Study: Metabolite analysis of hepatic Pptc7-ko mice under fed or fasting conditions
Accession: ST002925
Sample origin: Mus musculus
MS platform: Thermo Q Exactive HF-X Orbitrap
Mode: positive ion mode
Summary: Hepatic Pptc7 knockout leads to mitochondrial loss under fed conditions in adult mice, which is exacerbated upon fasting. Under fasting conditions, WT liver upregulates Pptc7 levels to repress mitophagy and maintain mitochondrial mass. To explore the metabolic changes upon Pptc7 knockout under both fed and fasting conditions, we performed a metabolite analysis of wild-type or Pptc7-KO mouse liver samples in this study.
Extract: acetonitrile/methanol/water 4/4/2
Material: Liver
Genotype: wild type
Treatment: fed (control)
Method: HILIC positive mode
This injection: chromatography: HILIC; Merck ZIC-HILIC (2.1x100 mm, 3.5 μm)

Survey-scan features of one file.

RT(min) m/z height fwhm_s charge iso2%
10.75 790.104 6.6e5 4 - -
10.75 659.139 5.5e5 3 - -
10.75 310.113 4.9e5 4 - -
10.76 169.058 1.6e6 5 - -
10.76 357.165 4.5e5 5 - -
10.76 197.103 2.8e5 4 - -
10.77 275.160 9.7e5 5 1 -
10.77 352.055 3.3e5 6 - -
10.77 431.250 2.8e5 4 - -
10.77 145.061 2.6e5 5 - -
10.77 255.064 2.5e5 4 - -
10.78 190.119 1.3e6 4 - -
10.78 234.097 1.2e6 14 1 -
10.78 205.082 1.0e6 3 - -
10.78 269.150 6.9e5 4 - -
10.78 166.053 4.9e5 7 - -
10.78 173.092 4.0e5 4 - -
10.78 327.155 4.0e5 4 - -
10.78 791.512 3.8e5 2 1 -
10.78 241.049 3.0e5 4 - -
10.78 191.040 2.5e5 4 - -
10.78 113.108 2.3e5 27 - -
10.79 106.087 2.0e6 8 - -
10.79 133.074 1.2e6 4 - -
10.79 146.207 6.3e5 5 - -
10.79 620.100 3.8e5 4 - -
10.79 146.980 3.2e5 8 - -
10.79 708.512 3.2e5 6 1 -
10.79 178.993 3.1e5 3 - -
10.80 100.087 2.0e6 8 1 -
10.80 105.043 4.7e5 6 - -
10.80 177.039 4.5e5 4 - -
10.80 375.054 2.9e5 3 - -
10.80 240.095 2.7e5 2 - -
10.81 218.113 1.7e6 4 - -
10.81 74.097 1.0e6 14 - -
10.81 144.982 6.6e5 8 - -
10.81 370.098 6.5e5 4 - -
10.81 87.045 4.9e5 5 - -
10.81 104.993 4.8e5 6 - -
10.81 263.171 3.2e5 3 - -
10.81 152.071 2.6e5 8 - -
10.82 233.113 2.7e6 6 1 -
10.82 147.089 2.4e6 4 - -
10.82 130.061 2.3e6 4 - -
10.82 86.061 1.4e6 5 - -
10.82 128.082 1.0e6 4 - -
10.82 314.160 8.4e5 6 1 -
10.82 808.538 2.4e5 4 - -
10.82 405.209 2.2e5 4 - -
10.83 105.074 1.6e6 2 1 -
10.83 252.108 1.3e6 15 1 -
10.83 97.029 1.2e6 2 - -
10.83 386.217 1.1e6 5 1 -
10.83 380.155 9.5e5 5 - -
10.83 251.124 6.2e5 5 - -
10.83 150.095 5.6e5 10 - -
10.83 611.026 5.5e5 5 - -
10.83 381.159 5.1e5 7 - -
10.83 261.102 4.5e5 5 - -
10.83 224.070 4.3e5 4 - -
10.83 244.075 3.4e5 5 - -
10.83 713.131 3.2e5 3 - -
10.83 163.071 2.6e5 4 - -
10.83 576.074 2.6e5 6 - -
10.84 360.201 2.4e6 6 1 -
10.84 347.156 1.3e6 3 1 -
10.84 766.517 9.5e5 4 1 16
10.84 332.156 8.2e5 4 1 -
10.84 874.146 6.0e5 5 - -
10.84 261.127 3.9e5 11 - -
10.84 605.017 3.4e5 5 - -
10.84 896.127 2.4e5 3 - -
10.84 576.198 2.3e5 3 - -
10.84 292.121 2.3e5 6 - -
10.84 358.186 2.3e5 6 - -
10.85 426.991 7.1e5 5 - -
10.85 567.062 6.6e5 5 - -
10.85 117.066 6.1e5 2 - -
10.85 278.123 5.2e5 4 - -
10.85 87.056 4.1e5 5 - -
10.85 307.032 3.8e5 5 - -
10.85 214.107 3.3e5 5 - -
10.85 105.068 2.3e5 4 - -
10.85 292.982 2.3e5 5 - -
10.86 187.108 2.3e6 10 1 -
10.86 809.012 2.3e6 4 1 8
10.86 97.029 1.8e6 3 - -
10.86 642.094 8.1e5 3 1 -
10.86 699.116 3.7e5 4 - -
10.87 341.146 3.3e5 5 - -
10.88 219.097 2.7e6 5 1 -
10.88 552.063 2.0e6 5 1 -
10.88 144.102 1.1e6 6 1 -
10.88 247.129 1.1e6 5 1 -
10.88 810.506 1.1e6 6 1 14
10.88 700.099 7.6e5 4 - -
10.88 150.076 6.0e5 5 - -
10.88 672.105 5.9e5 3 - -
10.88 147.619 5.6e5 2 - -
10.88 148.502 5.6e5 3 - -
10.88 131.034 4.6e5 5 - -
10.88 270.064 3.4e5 4 - -
10.89 149.058 1.1e6 5 - -
10.89 289.176 5.6e5 10 - -
10.89 315.130 5.5e5 7 - -
10.89 85.029 5.0e5 6 - -
10.89 147.622 3.2e5 4 - -
10.90 328.139 8.0e5 5 1 -
10.90 125.071 4.3e5 29 - -
10.90 226.038 3.9e5 6 - -
10.90 324.059 3.0e5 4 - -
10.90 99.056 2.5e5 15 - -
10.90 487.117 2.3e5 4 - -
10.91 291.155 1.3e6 6 1 -
10.91 272.080 7.4e5 5 - -
10.91 260.160 5.1e5 4 - -
10.91 116.034 3.7e5 7 - -
10.91 256.093 2.9e5 5 - -
10.92 234.087 3.1e6 5 1 -
10.92 172.072 9.5e5 4 - -
10.92 154.134 6.7e5 5 - -
10.92 124.059 6.6e5 2 - -
10.92 462.091 3.1e5 4 - -
10.92 434.224 2.4e5 4 - -
10.93 88.040 3.0e6 5 - -
10.93 257.090 2.6e6 4 1 -
10.93 374.129 2.2e6 4 1 -
10.93 332.562 1.3e6 4 2 -
10.93 758.569 8.6e5 12 1 29
10.93 379.084 7.0e5 4 1 -
10.93 542.068 6.9e5 5 1 -
10.93 564.051 4.9e5 4 - -
10.93 724.083 4.6e5 4 - -
10.93 428.204 4.1e5 5 1 -
10.93 74.024 4.1e5 4 - -
10.93 112.112 3.2e5 6 - -
10.93 702.072 2.9e5 3 - -
10.93 231.098 2.9e5 10 - -
10.93 439.142 2.7e5 4 - -
10.93 524.058 2.3e5 5 - -
10.94 90.055 2.7e6 6 - -
10.94 116.071 1.9e6 10 - -
10.94 189.087 1.7e6 7 1 -
10.94 276.119 1.3e6 4 1 -
10.94 379.128 7.4e5 5 1 -
10.94 174.087 3.3e5 17 - -
10.94 214.119 3.2e5 5 - -
10.95 298.097 2.0e6 5 1 -
10.95 120.066 1.1e6 8 - -
10.96 83.061 2.9e6 19 - -
10.96 157.061 1.9e6 12 - -
10.96 160.108 1.8e6 5 1 -
10.96 76.076 1.3e6 5 - -
10.96 260.053 8.7e5 5 - -
10.96 168.077 5.8e5 12 - -
10.97 148.097 1.6e6 6 1 -
10.97 124.087 1.5e6 25 - -
10.97 145.061 1.3e6 4 - -
10.97 130.086 1.3e6 6 1 -
10.97 134.081 1.1e6 11 1 -
10.97 392.149 7.9e5 5 - -
10.97 318.155 4.6e5 5 - -
10.97 347.156 3.4e5 4 - -
10.98 234.134 2.3e6 5 1 -
10.98 559.158 1.6e6 4 1 -
10.98 111.056 9.3e5 3 - -
10.98 335.074 9.0e5 5 - -
10.98 242.115 7.7e5 5 - -
10.98 637.136 5.3e5 4 1 -
10.98 261.144 4.4e5 5 - -
10.98 230.248 4.3e5 27 - -
10.98 386.026 4.1e5 5 - -
10.98 755.100 2.6e5 4 - -
10.98 182.081 2.6e5 6 - -
10.98 392.034 2.4e5 6 - -
10.98 351.059 2.3e5 3 - -
10.99 247.094 2.7e6 4 - -
10.99 717.115 1.3e6 4 1 -
10.99 76.040 1.1e6 3 - -
10.99 323.145 6.6e5 4 1 -
10.99 348.491 4.7e5 4 - -
10.99 248.112 4.4e5 5 - -
10.99 347.645 4.0e5 5 - -
10.99 250.092 3.7e5 8 - -
10.99 689.065 2.7e5 5 - -
11.00 353.112 2.9e6 4 1 3
11.00 258.109 1.4e6 5 1 -
11.00 351.096 5.8e5 4 - -
11.00 289.151 4.7e5 4 - -
11.00 336.148 2.8e5 4 - -
11.00 137.059 2.7e5 5 - -
11.00 274.104 2.7e5 5 - -
11.00 688.137 2.7e5 5 - -
11.01 117.066 2.9e6 11 1 -
11.01 266.088 1.9e6 6 1 -
11.01 243.145 8.3e5 3 - -
11.01 231.069 7.3e5 5 - -
11.01 190.107 5.2e5 6 - -
11.01 229.118 5.0e5 13 - -
